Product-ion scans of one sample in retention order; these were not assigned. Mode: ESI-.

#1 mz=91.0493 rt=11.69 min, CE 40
high (30-100%)	74.9896
mid (5-30%)	59.9663; 65.4458; 71.6168; 73.2760; 75.9614; 76.4311; 84.4443; 88.6713

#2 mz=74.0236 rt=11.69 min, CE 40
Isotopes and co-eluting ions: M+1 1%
high (30-100%)	72.5639; 74.0238

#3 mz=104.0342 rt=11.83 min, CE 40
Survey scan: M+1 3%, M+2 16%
high (30-100%)	72.0079; 74.0236
mid (5-30%)	104.0341
low (0-5%)	61.9401

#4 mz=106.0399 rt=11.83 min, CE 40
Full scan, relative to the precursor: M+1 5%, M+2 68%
high (30-100%)	70.7879; 106.0396

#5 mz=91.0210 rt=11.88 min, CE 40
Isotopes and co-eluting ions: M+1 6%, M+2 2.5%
high (30-100%)	74.9896
mid (5-30%)	59.9659; 65.8977

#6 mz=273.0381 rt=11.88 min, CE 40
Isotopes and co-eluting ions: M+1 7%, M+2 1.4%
high (30-100%)	217.8622
mid (5-30%)	59.0113; 151.9648; 157.1379; 210.2408; 225.1264

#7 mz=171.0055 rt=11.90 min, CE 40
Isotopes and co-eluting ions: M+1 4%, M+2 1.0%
high (30-100%)	78.9579
mid (5-30%)	133.8921; 171.0057
low (0-5%)	59.0399

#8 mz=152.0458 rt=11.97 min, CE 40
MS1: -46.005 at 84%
high (30-100%)	89.0419; 105.0370; 134.0350
mid (5-30%)	59.9491; 60.0437; 107.0525; 152.0457

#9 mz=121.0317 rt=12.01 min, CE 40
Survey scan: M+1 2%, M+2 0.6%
high (30-100%)	76.0385
mid (5-30%)	50.4847; 51.1754; 56.5680; 67.0495; 68.2106; 121.0320

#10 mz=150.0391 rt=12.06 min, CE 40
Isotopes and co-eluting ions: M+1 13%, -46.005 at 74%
high (30-100%)	132.0282
mid (5-30%)	59.0401; 88.0387; 106.0489; 150.0393

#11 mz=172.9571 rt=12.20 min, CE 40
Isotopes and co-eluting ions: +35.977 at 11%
high (30-100%)	154.9465
mid (5-30%)	76.9689; 172.9569
low (0-5%)	133.8892

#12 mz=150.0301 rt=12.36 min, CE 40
high (30-100%)	105.0367
mid (5-30%)	60.0434; 64.9344; 105.0543

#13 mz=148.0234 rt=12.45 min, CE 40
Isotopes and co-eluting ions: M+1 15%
high (30-100%)	68.2299; 88.3888

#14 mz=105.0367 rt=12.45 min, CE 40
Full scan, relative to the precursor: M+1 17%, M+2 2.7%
high (30-100%)	72.3028; 80.3108

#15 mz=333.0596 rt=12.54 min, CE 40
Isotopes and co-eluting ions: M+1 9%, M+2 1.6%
high (30-100%)	216.8438
mid (5-30%)	90.0543; 138.1586; 226.2842

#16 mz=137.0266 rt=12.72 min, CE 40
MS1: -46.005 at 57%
high (30-100%)	74.0228; 119.0159; 137.0266
mid (5-30%)	74.9985

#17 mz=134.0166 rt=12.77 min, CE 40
high (30-100%)	51.2928; 72.0160; 88.3913; 100.5652; 116.0056; 121.7848
mid (5-30%)	78.2965; 101.3671

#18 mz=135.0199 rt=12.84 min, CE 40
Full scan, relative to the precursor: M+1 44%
high (30-100%)	72.0161; 73.0193; 117.0093
mid (5-30%)	72.9922; 74.9987; 135.0198
low (0-5%)	91.0301

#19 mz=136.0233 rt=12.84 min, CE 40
high (30-100%)	73.0193; 118.0127
mid (5-30%)	74.0227; 74.9987; 110.0070; 133.8880; 136.0230

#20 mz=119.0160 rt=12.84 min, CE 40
high (30-100%)	52.1245; 57.5018; 76.3154; 90.0604

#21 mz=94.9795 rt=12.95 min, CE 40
high (30-100%)	76.9689; 94.9795

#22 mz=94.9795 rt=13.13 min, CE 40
high (30-100%)	78.9580
mid (5-30%)	52.2597; 60.6328; 69.8379; 78.2971; 78.9662

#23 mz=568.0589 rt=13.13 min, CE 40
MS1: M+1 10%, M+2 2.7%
high (30-100%)	135.0127; 279.3479; 447.0732; 461.7806; 568.0640

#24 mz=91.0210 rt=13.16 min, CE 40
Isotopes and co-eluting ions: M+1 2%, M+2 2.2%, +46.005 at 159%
high (30-100%)	74.9896
mid (5-30%)	59.9661; 75.9611; 89.0237; 91.0208

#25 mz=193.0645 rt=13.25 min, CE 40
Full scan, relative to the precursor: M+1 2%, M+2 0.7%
high (30-100%)	69.8981; 73.0395; 74.0234; 133.8843; 133.8953; 148.0710; 186.9535; 193.0655

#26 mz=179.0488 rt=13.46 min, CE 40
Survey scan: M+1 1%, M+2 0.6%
high (30-100%)	136.0427
mid (5-30%)	53.2029; 57.4419; 78.2938; 91.0496; 110.1656; 118.3732; 169.6973; 173.2305

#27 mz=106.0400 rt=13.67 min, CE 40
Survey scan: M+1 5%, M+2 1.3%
high (30-100%)	88.0816; 106.0398
mid (5-30%)	51.3085; 66.9417

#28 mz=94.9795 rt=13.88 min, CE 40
high (30-100%)	78.9579
mid (5-30%)	79.9564
low (0-5%)	52.2260; 62.8383; 83.6036

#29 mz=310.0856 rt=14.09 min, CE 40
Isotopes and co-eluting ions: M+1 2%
high (30-100%)	217.1955
mid (5-30%)	165.8996; 200.0925; 226.2780; 235.9664

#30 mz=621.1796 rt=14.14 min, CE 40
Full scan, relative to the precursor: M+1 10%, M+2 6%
high (30-100%)	214.7736
mid (5-30%)	73.0654; 136.8726; 137.0242; 143.0443; 156.0343; 187.0027; 214.7488; 311.0934; 621.1747

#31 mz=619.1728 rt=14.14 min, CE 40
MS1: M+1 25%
high (30-100%)	217.2417; 217.2669; 619.1725
mid (5-30%)	62.8876; 157.1312; 517.9110

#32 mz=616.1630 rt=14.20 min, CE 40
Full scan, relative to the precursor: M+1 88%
high (30-100%)	214.7654; 214.7917
mid (5-30%)	67.9139; 101.9786; 109.8966; 338.9483; 495.9792; 616.1611

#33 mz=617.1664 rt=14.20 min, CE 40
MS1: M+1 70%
high (30-100%)	214.7552; 214.7818
mid (5-30%)	104.0536; 226.2609; 262.1591; 262.2381; 510.3547; 590.8013; 606.0966; 617.1603

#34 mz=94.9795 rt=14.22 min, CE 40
high (30-100%)	76.9689; 94.9795
low (0-5%)	66.3067

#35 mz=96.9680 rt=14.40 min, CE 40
high (30-100%)	78.9579; 79.9562
mid (5-30%)	72.7966

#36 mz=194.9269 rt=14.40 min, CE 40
high (30-100%)	96.9590
mid (5-30%)	95.1190; 100.5683
low (0-5%)	51.3694

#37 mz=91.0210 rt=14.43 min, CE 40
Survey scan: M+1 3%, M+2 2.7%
high (30-100%)	74.9896
mid (5-30%)	59.9662; 75.9611; 91.0210

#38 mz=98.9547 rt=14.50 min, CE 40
high (30-100%)	98.9549
mid (5-30%)	81.9520

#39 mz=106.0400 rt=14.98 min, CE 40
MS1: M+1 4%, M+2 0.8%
high (30-100%)	57.8776; 69.8378; 71.8364; 106.0399

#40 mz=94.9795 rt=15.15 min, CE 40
high (30-100%)	78.9578; 79.9562
mid (5-30%)	52.9914; 53.7757; 55.0951; 56.5704; 56.7914; 88.4262

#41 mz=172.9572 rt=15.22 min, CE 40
high (30-100%)	154.9464
mid (5-30%)	59.7054; 70.4085; 100.5659; 172.9573

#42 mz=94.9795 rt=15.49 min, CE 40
high (30-100%)	76.9689; 94.9795

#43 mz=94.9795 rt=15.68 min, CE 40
high (30-100%)	78.9579; 79.9562
mid (5-30%)	55.1202; 55.5881; 59.3219; 66.1410

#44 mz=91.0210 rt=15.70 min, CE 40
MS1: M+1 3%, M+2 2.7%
high (30-100%)	74.9897
mid (5-30%)	59.9663; 75.9612

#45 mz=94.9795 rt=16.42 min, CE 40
high (30-100%)	78.9579
mid (5-30%)	62.6785; 78.9658; 79.9562

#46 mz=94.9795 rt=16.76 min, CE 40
high (30-100%)	76.9689; 94.9795
low (0-5%)	55.0118

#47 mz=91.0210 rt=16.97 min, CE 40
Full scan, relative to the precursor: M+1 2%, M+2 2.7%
high (30-100%)	74.9897
mid (5-30%)	59.9662; 75.9612; 91.0209

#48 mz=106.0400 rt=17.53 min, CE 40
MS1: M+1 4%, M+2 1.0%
high (30-100%)	51.6634; 52.6080; 74.0993; 90.7554; 106.0398

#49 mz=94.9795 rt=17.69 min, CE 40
high (30-100%)	78.9578
mid (5-30%)	52.2179; 70.1764; 78.9657; 79.9562; 87.4123

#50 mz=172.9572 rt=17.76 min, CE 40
high (30-100%)	154.9466
mid (5-30%)	76.9691; 172.9569
low (0-5%)	50.4279; 59.5408; 61.8722; 67.2604

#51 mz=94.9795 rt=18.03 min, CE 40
high (30-100%)	76.9689; 94.9795

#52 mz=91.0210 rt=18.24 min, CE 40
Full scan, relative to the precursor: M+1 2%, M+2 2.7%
high (30-100%)	74.9896
mid (5-30%)	59.9663; 72.0570; 75.9612; 91.0208

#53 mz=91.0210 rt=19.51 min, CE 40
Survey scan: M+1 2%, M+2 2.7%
high (30-100%)	74.9896
mid (5-30%)	59.9661; 75.9613; 91.0210

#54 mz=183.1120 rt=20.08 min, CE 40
high (30-100%)	138.0924
mid (5-30%)	61.8743; 65.9967; 67.5521; 86.6229; 108.2268; 112.3229; 150.7124

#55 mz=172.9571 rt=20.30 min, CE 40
high (30-100%)	154.9464
mid (5-30%)	76.9691; 172.9571

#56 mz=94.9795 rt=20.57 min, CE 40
high (30-100%)	76.9689; 94.9796
low (0-5%)	81.8754

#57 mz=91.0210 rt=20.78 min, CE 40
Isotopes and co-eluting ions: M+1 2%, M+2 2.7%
high (30-100%)	74.9896
mid (5-30%)	59.9661; 75.9610

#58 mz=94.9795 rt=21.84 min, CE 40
high (30-100%)	76.9689; 94.9795
low (0-5%)	58.9707

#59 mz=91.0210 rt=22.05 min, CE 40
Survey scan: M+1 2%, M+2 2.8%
high (30-100%)	74.9896
mid (5-30%)	59.9660; 75.9609; 91.0207

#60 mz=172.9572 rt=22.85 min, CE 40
high (30-100%)	154.9465
mid (5-30%)	154.9591; 157.1370; 172.9567

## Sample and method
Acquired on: Thermo Q Exactive Orbitrap
Preparation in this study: DMEM plus 10% FBS, with or without 0.2 mM hydrogen peroxide for 30 min, frozen, extracted with methanol plus amino acid internal standards, dried, reconstituted. ZIC-pHILIC column, Q Exactive Orbitrap.
Material: DMEM with 10% fetal bovine serum
Run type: medium control
Sample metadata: chromatography: HILIC; SeQuant ZIC-pHILIC 5um polymer, 150x2.1mm; group: VEH
Title: Identifying a tryptophan derivative in hydrogen peroxide-treated cell culture medium
Accession: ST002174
